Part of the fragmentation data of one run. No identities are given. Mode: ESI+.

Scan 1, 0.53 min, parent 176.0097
77.002 -- 69, 86.003 -- 422, 86.994 -- 155, 95.009 -- 1000, 96.004 -- 106, 97.000 -- 68, 100.979 -- 115, 104.015 -- 290, 116.004 -- 209, 146.008 -- 98

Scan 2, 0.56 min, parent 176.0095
76.999 -- 139, 95.009 -- 1000, 96.002 -- 226, 104.016 -- 650, 116.007 -- 458, 118.003 -- 78, 120.964 -- 91, 125.009 -- 121, 134.978 -- 62, 146.006 -- 85

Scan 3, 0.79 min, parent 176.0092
77.967 -- 174, 86.003 -- 600, 95.011 -- 800, 96.005 -- 338, 104.013 -- 1000, 106.997 -- 161, 116.003 -- 630, 116.997 -- 225, 125.012 -- 193, 146.010 -- 197

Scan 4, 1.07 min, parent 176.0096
86.003 -- 331, 86.990 -- 250, 95.007 -- 1000, 95.999 -- 323, 104.014 -- 560, 105.012 -- 101, 107.001 -- 182, 116.005 -- 763, 137.003 -- 87, 146.013 -- 85

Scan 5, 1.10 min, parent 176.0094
86.003 -- 243, 95.009 -- 1000, 96.000 -- 100, 97.005 -- 50, 104.013 -- 256, 116.006 -- 293, 117.004 -- 52, 118.992 -- 62, 125.010 -- 170, 146.013 -- 127

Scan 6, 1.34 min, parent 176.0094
86.006 -- 505, 86.993 -- 176, 94.994 -- 249, 95.009 -- 737, 104.013 -- 1000, 105.013 -- 202, 116.003 -- 272, 118.004 -- 340, 125.014 -- 168, 146.006 -- 878

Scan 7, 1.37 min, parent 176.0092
76.997 -- 86, 86.002 -- 749, 95.009 -- 1000, 96.001 -- 133, 103.977 -- 90, 104.013 -- 465, 116.005 -- 307, 117.004 -- 109, 125.010 -- 197, 146.005 -- 298

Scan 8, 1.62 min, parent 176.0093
76.998 -- 140, 86.005 -- 351, 86.988 -- 87, 95.008 -- 1000, 96.010 -- 81, 101.879 -- 89, 104.013 -- 617, 105.010 -- 83, 116.007 -- 457, 146.012 -- 82

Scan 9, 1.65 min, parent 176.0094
76.998 -- 108, 86.005 -- 580, 88.002 -- 102, 95.010 -- 733, 96.011 -- 102, 104.014 -- 1000, 106.985 -- 89, 116.006 -- 234, 125.011 -- 239, 146.009 -- 169

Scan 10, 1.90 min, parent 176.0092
76.991 -- 81, 86.004 -- 409, 86.997 -- 150, 88.998 -- 85, 95.009 -- 1000, 104.015 -- 918, 107.005 -- 96, 116.007 -- 378, 125.011 -- 355, 146.010 -- 195

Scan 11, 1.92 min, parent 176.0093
86.003 -- 640, 86.100 -- 82, 86.992 -- 348, 95.008 -- 1000, 99.987 -- 100, 104.016 -- 855, 116.006 -- 465, 117.004 -- 83, 125.010 -- 300, 146.006 -- 171

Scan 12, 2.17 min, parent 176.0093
77.000 -- 55, 85.984 -- 58, 86.002 -- 156, 86.995 -- 215, 95.009 -- 1000, 104.014 -- 292, 116.006 -- 261, 117.003 -- 58, 125.012 -- 293, 146.008 -- 90

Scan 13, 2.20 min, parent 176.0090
76.997 -- 65, 86.005 -- 362, 86.992 -- 201, 95.009 -- 1000, 95.999 -- 293, 102.954 -- 72, 104.015 -- 437, 106.999 -- 158, 116.007 -- 436, 118.998 -- 72

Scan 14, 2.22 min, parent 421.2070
184.075 -- 97, 212.074 -- 74, 230.080 -- 73, 247.114 -- 107, 274.073 -- 50, 275.113 -- 65, 282.146 -- 69, 302.138 -- 62, 344.176 -- 61, 421.207 -- 1000

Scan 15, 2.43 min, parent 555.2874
86.061 -- 271, 87.066 -- 1000, 139.079 -- 58, 140.066 -- 75, 252.071 -- 73, 325.114 -- 96, 335.133 -- 75, 419.190 -- 86, 451.218 -- 69, 555.287 -- 608

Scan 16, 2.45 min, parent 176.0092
86.004 -- 277, 86.994 -- 114, 95.009 -- 1000, 96.006 -- 78, 104.015 -- 609, 115.946 -- 79, 116.006 -- 435, 125.013 -- 112, 137.003 -- 65, 146.009 -- 105

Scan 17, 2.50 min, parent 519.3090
149.120 -- 362, 287.175 -- 142, 288.161 -- 489, 289.165 -- 386, 305.188 -- 353, 306.192 -- 265, 470.260 -- 162, 487.281 -- 1000, 488.288 -- 280, 519.310 -- 917

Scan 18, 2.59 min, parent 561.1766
87.066 -- 128, 195.110 -- 139, 205.114 -- 126, 235.117 -- 150, 299.092 -- 132, 443.110 -- 141, 459.146 -- 183, 525.355 -- 127, 545.171 -- 125, 561.176 -- 1000

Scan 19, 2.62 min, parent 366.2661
122.061 -- 81, 136.077 -- 62, 150.091 -- 137, 176.109 -- 62, 176.143 -- 84, 177.146 -- 61, 205.145 -- 263, 348.254 -- 1000, 349.258 -- 159, 366.265 -- 316

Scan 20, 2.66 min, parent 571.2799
155.109 -- 247, 260.061 -- 333, 350.259 -- 195, 435.184 -- 319, 448.230 -- 202, 459.188 -- 229, 490.230 -- 230, 518.220 -- 1000, 519.216 -- 509, 536.235 -- 357

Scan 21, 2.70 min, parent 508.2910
133.102 -- 479, 135.080 -- 433, 140.072 -- 969, 141.053 -- 477, 147.084 -- 463, 149.097 -- 660, 155.074 -- 1000, 165.057 -- 663, 231.142 -- 636, 273.156 -- 608

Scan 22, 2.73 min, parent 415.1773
143.087 -- 118, 147.116 -- 86, 158.071 -- 87, 187.075 -- 91, 225.127 -- 180, 343.158 -- 105, 369.174 -- 238, 371.151 -- 184, 387.181 -- 218, 415.180 -- 1000

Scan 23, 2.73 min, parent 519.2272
86.096 -- 211, 232.052 -- 118, 244.055 -- 125, 272.087 -- 109, 302.130 -- 587, 303.136 -- 193, 387.219 -- 268, 431.213 -- 1000, 477.221 -- 141, 519.231 -- 955

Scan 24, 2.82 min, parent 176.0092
81.997 -- 86, 86.004 -- 279, 86.991 -- 136, 95.010 -- 1000, 96.992 -- 91, 104.013 -- 333, 106.998 -- 239, 116.007 -- 517, 125.006 -- 252, 146.008 -- 263

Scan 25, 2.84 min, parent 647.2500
84.045 -- 385, 130.050 -- 456, 241.080 -- 212, 258.111 -- 316, 302.132 -- 432, 390.150 -- 191, 551.187 -- 170, 559.233 -- 637, 561.234 -- 175, 647.255 -- 1000

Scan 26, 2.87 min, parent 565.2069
429.170 -- 226, 443.148 -- 190, 457.166 -- 212, 473.164 -- 283, 485.163 -- 551, 486.166 -- 186, 529.190 -- 1000, 530.192 -- 247, 547.200 -- 995, 548.201 -- 229

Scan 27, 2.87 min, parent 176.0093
86.001 -- 309, 91.975 -- 95, 95.008 -- 1000, 103.985 -- 67, 104.013 -- 654, 107.000 -- 63, 116.005 -- 357, 125.011 -- 275, 137.007 -- 63, 146.010 -- 262

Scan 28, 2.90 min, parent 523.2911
93.070 -- 80, 109.100 -- 140, 147.080 -- 133, 161.096 -- 342, 162.102 -- 130, 183.065 -- 101, 259.170 -- 156, 261.151 -- 1000, 262.153 -- 155, 281.141 -- 92

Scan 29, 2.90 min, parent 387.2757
81.069 -- 52, 159.085 -- 57, 197.094 -- 54, 225.124 -- 92, 267.138 -- 74, 283.131 -- 79, 341.178 -- 1000, 342.181 -- 299, 369.173 -- 192, 370.178 -- 71

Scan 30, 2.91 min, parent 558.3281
109.102 -- 624, 120.082 -- 433, 133.100 -- 217, 136.075 -- 418, 143.120 -- 232, 161.096 -- 322, 183.067 -- 284, 259.169 -- 247, 261.149 -- 1000, 453.253 -- 316

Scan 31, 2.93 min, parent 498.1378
220.053 -- 48, 272.082 -- 95, 300.115 -- 200, 301.121 -- 45, 410.121 -- 1000, 411.125 -- 176, 412.117 -- 74, 413.112 -- 86, 456.126 -- 117, 498.138 -- 228

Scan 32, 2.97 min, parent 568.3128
123.042 -- 243, 140.070 -- 354, 141.052 -- 162, 161.098 -- 153, 182.084 -- 645, 200.092 -- 809, 261.152 -- 1000, 280.159 -- 154, 292.194 -- 156, 480.196 -- 164

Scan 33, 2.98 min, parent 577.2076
130.051 -- 923, 312.151 -- 322, 430.148 -- 366, 443.138 -- 369, 461.146 -- 397, 483.209 -- 504, 515.172 -- 540, 533.186 -- 534, 534.205 -- 423, 559.198 -- 1000

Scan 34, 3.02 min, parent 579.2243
445.131 -- 138, 459.182 -- 135, 460.155 -- 135, 475.178 -- 1000, 476.182 -- 219, 487.177 -- 129, 517.189 -- 211, 531.205 -- 268, 549.216 -- 303, 561.216 -- 227

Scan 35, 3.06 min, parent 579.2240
417.137 -- 153, 445.132 -- 157, 460.151 -- 166, 475.177 -- 1000, 476.180 -- 213, 487.176 -- 194, 517.194 -- 205, 531.205 -- 288, 549.217 -- 306, 561.216 -- 202

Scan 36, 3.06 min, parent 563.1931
273.077 -- 964, 412.092 -- 342, 427.120 -- 626, 455.151 -- 462, 473.115 -- 350, 485.163 -- 1000, 488.149 -- 922, 527.173 -- 729, 528.179 -- 302, 545.184 -- 649

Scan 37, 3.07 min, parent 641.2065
273.077 -- 374, 415.085 -- 182, 416.090 -- 176, 427.120 -- 344, 485.161 -- 618, 488.153 -- 531, 489.150 -- 138, 527.171 -- 268, 545.184 -- 1000, 546.185 -- 200

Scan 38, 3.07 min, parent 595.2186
335.260 -- 105, 415.155 -- 82, 431.150 -- 133, 432.155 -- 73, 459.148 -- 118, 475.175 -- 72, 490.201 -- 122, 518.197 -- 403, 562.223 -- 1000, 563.226 -- 316

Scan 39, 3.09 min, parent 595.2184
335.260 -- 116, 415.155 -- 99, 429.176 -- 78, 431.149 -- 95, 459.147 -- 90, 490.201 -- 119, 518.197 -- 357, 519.197 -- 81, 562.223 -- 1000, 563.230 -- 236

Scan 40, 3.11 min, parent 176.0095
76.997 -- 101, 86.002 -- 234, 88.001 -- 78, 95.008 -- 1000, 95.996 -- 185, 104.014 -- 263, 107.004 -- 136, 116.006 -- 443, 125.015 -- 240, 146.006 -- 135

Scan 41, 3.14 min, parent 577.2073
303.089 -- 438, 431.150 -- 706, 443.162 -- 468, 475.173 -- 460, 487.178 -- 446, 503.176 -- 791, 531.203 -- 701, 533.186 -- 491, 559.206 -- 606, 577.208 -- 1000

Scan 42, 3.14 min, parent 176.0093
79.021 -- 78, 86.003 -- 211, 86.991 -- 263, 95.009 -- 1000, 96.008 -- 166, 104.014 -- 660, 108.996 -- 59, 116.005 -- 88, 137.006 -- 66, 146.009 -- 110

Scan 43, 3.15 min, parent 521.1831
130.052 -- 274, 232.049 -- 282, 234.052 -- 268, 246.069 -- 230, 302.132 -- 272, 304.130 -- 603, 432.159 -- 969, 433.165 -- 1000, 434.154 -- 667, 480.175 -- 249

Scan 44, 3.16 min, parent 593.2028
429.171 -- 169, 443.150 -- 230, 455.151 -- 170, 457.160 -- 177, 473.161 -- 316, 485.159 -- 240, 529.189 -- 1000, 530.193 -- 263, 547.198 -- 395, 593.205 -- 406

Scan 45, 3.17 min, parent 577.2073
445.134 -- 229, 487.174 -- 335, 501.184 -- 211, 503.143 -- 238, 503.172 -- 286, 515.174 -- 1000, 531.201 -- 453, 533.179 -- 561, 559.205 -- 331, 577.211 -- 451

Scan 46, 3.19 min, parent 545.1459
425.099 -- 507, 441.095 -- 241, 457.133 -- 288, 467.117 -- 405, 481.129 -- 256, 485.123 -- 504, 509.121 -- 302, 527.135 -- 1000, 528.132 -- 343, 545.146 -- 749

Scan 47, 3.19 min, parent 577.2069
431.149 -- 139, 457.158 -- 103, 458.132 -- 116, 471.177 -- 130, 472.153 -- 147, 473.158 -- 125, 515.174 -- 412, 533.181 -- 1000, 534.185 -- 247, 577.205 -- 369

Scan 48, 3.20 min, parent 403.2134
83.049 -- 154, 139.039 -- 1000, 161.097 -- 171, 179.086 -- 156, 187.111 -- 251, 219.137 -- 189, 247.129 -- 322, 277.146 -- 214, 287.168 -- 166, 367.190 -- 221

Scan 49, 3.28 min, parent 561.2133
429.133 -- 74, 444.159 -- 52, 454.143 -- 41, 469.165 -- 45, 471.179 -- 51, 472.152 -- 77, 487.177 -- 137, 499.175 -- 41, 543.204 -- 111, 561.214 -- 1000

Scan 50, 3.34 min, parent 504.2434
299.105 -- 223, 427.197 -- 205, 431.147 -- 433, 441.216 -- 312, 444.231 -- 192, 448.180 -- 375, 469.214 -- 409, 486.242 -- 1000, 487.226 -- 646, 504.245 -- 588

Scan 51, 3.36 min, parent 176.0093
77.988 -- 86, 86.004 -- 255, 86.993 -- 81, 95.009 -- 1000, 96.005 -- 93, 104.014 -- 281, 116.005 -- 224, 118.034 -- 69, 125.010 -- 145, 129.013 -- 61

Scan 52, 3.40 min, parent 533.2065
84.043 -- 98, 112.039 -- 98, 144.065 -- 1000, 232.051 -- 76, 302.132 -- 680, 303.134 -- 96, 390.152 -- 101, 445.192 -- 611, 446.185 -- 106, 533.211 -- 327

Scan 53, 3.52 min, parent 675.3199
81.068 -- 44, 95.086 -- 88, 98.984 -- 101, 155.010 -- 119, 263.238 -- 68, 317.063 -- 55, 335.076 -- 62, 337.275 -- 1000, 338.278 -- 210, 579.299 -- 90

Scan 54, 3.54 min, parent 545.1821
231.104 -- 80, 413.105 -- 47, 427.122 -- 86, 441.136 -- 56, 445.132 -- 53, 445.166 -- 52, 473.162 -- 118, 485.165 -- 56, 517.193 -- 92, 545.184 -- 1000

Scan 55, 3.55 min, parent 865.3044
321.178 -- 166, 439.239 -- 225, 743.241 -- 172, 771.212 -- 210, 771.247 -- 193, 786.266 -- 358, 801.295 -- 791, 847.303 -- 1000, 848.306 -- 218, 865.317 -- 512

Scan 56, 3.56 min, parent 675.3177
81.068 -- 56, 95.085 -- 63, 98.983 -- 113, 123.118 -- 63, 155.011 -- 105, 263.238 -- 86, 335.075 -- 59, 337.274 -- 1000, 338.278 -- 176, 579.299 -- 73

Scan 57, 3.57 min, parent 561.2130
245.082 -- 99, 271.098 -- 78, 272.105 -- 81, 415.152 -- 78, 443.148 -- 99, 473.156 -- 72, 499.176 -- 74, 517.189 -- 1000, 518.192 -- 273, 561.214 -- 639

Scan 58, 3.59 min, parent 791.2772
154.943 -- 78, 228.981 -- 70, 337.205 -- 104, 405.211 -- 58, 455.187 -- 71, 473.198 -- 1000, 474.205 -- 188, 533.208 -- 71, 635.253 -- 446, 636.258 -- 95

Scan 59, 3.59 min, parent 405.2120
201.152 -- 87, 212.070 -- 72, 230.082 -- 88, 283.156 -- 89, 284.168 -- 86, 300.159 -- 313, 328.158 -- 146, 345.189 -- 194, 363.200 -- 116, 405.212 -- 1000

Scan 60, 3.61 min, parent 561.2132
271.099 -- 228, 414.145 -- 99, 415.154 -- 120, 471.160 -- 98, 473.162 -- 102, 487.180 -- 120, 517.189 -- 1000, 518.194 -- 253, 531.208 -- 154, 561.211 -- 669

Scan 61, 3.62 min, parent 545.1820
382.083 -- 76, 409.103 -- 60, 413.139 -- 116, 439.114 -- 70, 483.142 -- 75, 499.176 -- 92, 527.169 -- 1000, 528.183 -- 271, 530.161 -- 78, 545.176 -- 168

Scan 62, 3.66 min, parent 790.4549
139.040 -- 318, 259.133 -- 207, 299.163 -- 236, 327.200 -- 170, 328.157 -- 196, 369.206 -- 383, 387.225 -- 204, 405.212 -- 1000, 406.217 -- 185, 473.199 -- 175

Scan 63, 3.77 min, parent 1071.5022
237.218 -- 71, 329.267 -- 119, 405.210 -- 44, 443.190 -- 119, 445.173 -- 51, 471.185 -- 75, 515.203 -- 129, 545.216 -- 1000, 546.218 -- 223, 547.220 -- 56

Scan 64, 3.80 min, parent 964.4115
230.080 -- 41, 283.155 -- 45, 284.163 -- 82, 300.157 -- 185, 328.154 -- 205, 342.167 -- 63, 360.178 -- 69, 402.191 -- 1000, 403.194 -- 167, 405.209 -- 227

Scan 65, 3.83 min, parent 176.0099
83.908 -- 128, 85.991 -- 64, 94.979 -- 133, 95.007 -- 1000, 96.010 -- 121, 104.013 -- 318, 106.997 -- 89, 107.078 -- 137, 116.004 -- 330, 116.997 -- 129

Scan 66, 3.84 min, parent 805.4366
131.091 -- 196, 217.125 -- 166, 275.111 -- 163, 300.157 -- 518, 328.150 -- 192, 345.185 -- 267, 347.213 -- 173, 405.211 -- 1000, 406.209 -- 209, 407.234 -- 164

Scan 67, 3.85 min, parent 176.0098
76.998 -- 94, 86.003 -- 222, 86.998 -- 167, 95.008 -- 1000, 97.993 -- 65, 104.014 -- 241, 107.001 -- 65, 116.003 -- 273, 125.011 -- 194, 146.005 -- 72

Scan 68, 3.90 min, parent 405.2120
107.085 -- 72, 190.049 -- 56, 230.079 -- 115, 244.097 -- 113, 284.161 -- 67, 300.157 -- 192, 328.151 -- 306, 345.183 -- 59, 363.197 -- 89, 405.210 -- 1000

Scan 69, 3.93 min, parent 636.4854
178.084 -- 87, 206.116 -- 51, 220.133 -- 190, 234.148 -- 114, 248.165 -- 59, 318.241 -- 1000, 319.247 -- 206, 336.252 -- 617, 337.254 -- 99, 636.481 -- 828

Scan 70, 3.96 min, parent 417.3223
81.068 -- 267, 95.084 -- 100, 105.070 -- 165, 107.084 -- 239, 109.100 -- 1000, 123.115 -- 407, 133.100 -- 647, 151.111 -- 643, 183.137 -- 567, 201.144 -- 107

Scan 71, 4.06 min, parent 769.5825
81.069 -- 91, 83.085 -- 70, 109.102 -- 71, 123.116 -- 503, 133.105 -- 107, 149.136 -- 75, 151.110 -- 75, 152.116 -- 61, 169.122 -- 1000, 385.289 -- 218

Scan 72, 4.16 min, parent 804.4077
311.142 -- 129, 411.194 -- 94, 425.210 -- 85, 515.247 -- 33, 525.265 -- 99, 526.267 -- 40, 539.278 -- 30, 639.332 -- 63, 640.333 -- 31, 804.400 -- 1000

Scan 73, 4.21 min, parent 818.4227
311.147 -- 287, 312.147 -- 71, 365.190 -- 59, 425.213 -- 443, 426.216 -- 91, 539.280 -- 447, 540.287 -- 132, 653.349 -- 290, 654.351 -- 132, 818.420 -- 1000

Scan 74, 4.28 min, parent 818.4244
311.150 -- 161, 312.156 -- 39, 365.197 -- 43, 366.197 -- 40, 425.214 -- 187, 426.221 -- 57, 539.288 -- 144, 540.294 -- 83, 653.354 -- 118, 818.429 -- 1000

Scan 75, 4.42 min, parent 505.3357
79.022 -- 1000, 133.102 -- 224, 173.098 -- 141, 227.144 -- 121, 285.187 -- 408, 339.236 -- 109, 391.302 -- 143, 409.314 -- 953, 410.319 -- 174, 427.330 -- 166

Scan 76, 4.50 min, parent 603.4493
107.086 -- 281, 109.102 -- 1000, 123.116 -- 611, 127.112 -- 608, 133.102 -- 633, 151.112 -- 657, 169.124 -- 222, 183.139 -- 355, 201.149 -- 258, 385.291 -- 160

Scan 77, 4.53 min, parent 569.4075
81.068 -- 155, 95.087 -- 134, 107.084 -- 203, 109.102 -- 677, 123.116 -- 1000, 127.112 -- 291, 151.113 -- 901, 169.123 -- 906, 170.128 -- 146, 215.166 -- 472

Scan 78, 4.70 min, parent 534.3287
87.081 -- 69, 99.095 -- 90, 128.952 -- 80, 129.090 -- 725, 147.101 -- 116, 157.088 -- 1000, 211.150 -- 69, 257.140 -- 355, 271.155 -- 464, 489.139 -- 96

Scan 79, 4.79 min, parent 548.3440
87.079 -- 65, 97.067 -- 55, 129.091 -- 990, 130.095 -- 94, 157.087 -- 1000, 158.089 -- 44, 271.155 -- 466, 385.221 -- 116, 399.966 -- 36, 548.347 -- 36

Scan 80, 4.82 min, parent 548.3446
70.074 -- 129, 79.051 -- 126, 129.091 -- 1000, 157.091 -- 443, 158.091 -- 91, 179.073 -- 92, 271.161 -- 388, 303.815 -- 130, 430.373 -- 108, 470.392 -- 116

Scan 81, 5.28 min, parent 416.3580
76.029 -- 130, 79.021 -- 1000, 80.022 -- 107, 95.087 -- 113, 187.016 -- 151, 198.184 -- 100, 313.081 -- 121, 338.342 -- 787, 339.230 -- 99, 340.196 -- 106

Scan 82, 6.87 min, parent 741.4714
383.143 -- 352, 439.207 -- 454, 495.269 -- 939, 496.272 -- 229, 551.333 -- 562, 552.337 -- 246, 607.395 -- 693, 608.399 -- 154, 663.458 -- 1000, 664.460 -- 344

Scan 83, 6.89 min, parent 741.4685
327.084 -- 260, 383.144 -- 425, 439.208 -- 648, 495.270 -- 1000, 496.274 -- 302, 551.338 -- 617, 607.400 -- 620, 608.404 -- 250, 663.461 -- 993, 664.468 -- 290

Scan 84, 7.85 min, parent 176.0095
76.998 -- 80, 86.003 -- 324, 86.992 -- 102, 95.010 -- 1000, 96.001 -- 79, 104.014 -- 332, 116.006 -- 302, 116.995 -- 40, 125.010 -- 141, 146.006 -- 105

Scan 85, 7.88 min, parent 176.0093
76.998 -- 97, 86.004 -- 317, 86.993 -- 78, 95.009 -- 1000, 96.001 -- 125, 104.014 -- 498, 106.999 -- 65, 116.005 -- 375, 125.010 -- 185, 146.006 -- 178

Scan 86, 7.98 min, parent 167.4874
78.014 -- 143, 92.993 -- 115, 99.999 -- 323, 101.003 -- 152, 101.998 -- 1000, 108.015 -- 329, 109.007 -- 339, 110.996 -- 121, 134.954 -- 109, 156.949 -- 182

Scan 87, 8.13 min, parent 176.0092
76.998 -- 33, 86.004 -- 230, 95.010 -- 1000, 96.000 -- 100, 96.988 -- 42, 104.015 -- 469, 108.996 -- 44, 116.007 -- 178, 125.013 -- 124, 146.010 -- 108

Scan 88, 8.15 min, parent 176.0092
76.997 -- 118, 86.003 -- 610, 86.993 -- 219, 95.009 -- 1000, 96.006 -- 160, 97.002 -- 106, 104.015 -- 656, 116.006 -- 341, 125.012 -- 101, 146.008 -- 179

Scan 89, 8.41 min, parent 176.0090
76.996 -- 131, 86.004 -- 121, 95.008 -- 1000, 104.014 -- 415, 107.001 -- 95, 116.006 -- 316, 120.958 -- 84, 125.009 -- 146, 137.004 -- 150, 146.004 -- 84

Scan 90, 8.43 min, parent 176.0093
85.984 -- 74, 86.002 -- 377, 86.988 -- 114, 95.010 -- 1000, 104.015 -- 871, 105.015 -- 112, 116.006 -- 116, 117.002 -- 79, 125.011 -- 137, 146.008 -- 97

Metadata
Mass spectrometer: Maxis II HD Bruker q-TOF
Study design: A spectral library of natural product standards from the NIH NGC collection, analysed by untargeted LC-MS/MS in positive ionization mode. Each run is a pooled well of pure compounds from a 96-well plate, so there are no experimental groups to compare.
Run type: standard
Dataset: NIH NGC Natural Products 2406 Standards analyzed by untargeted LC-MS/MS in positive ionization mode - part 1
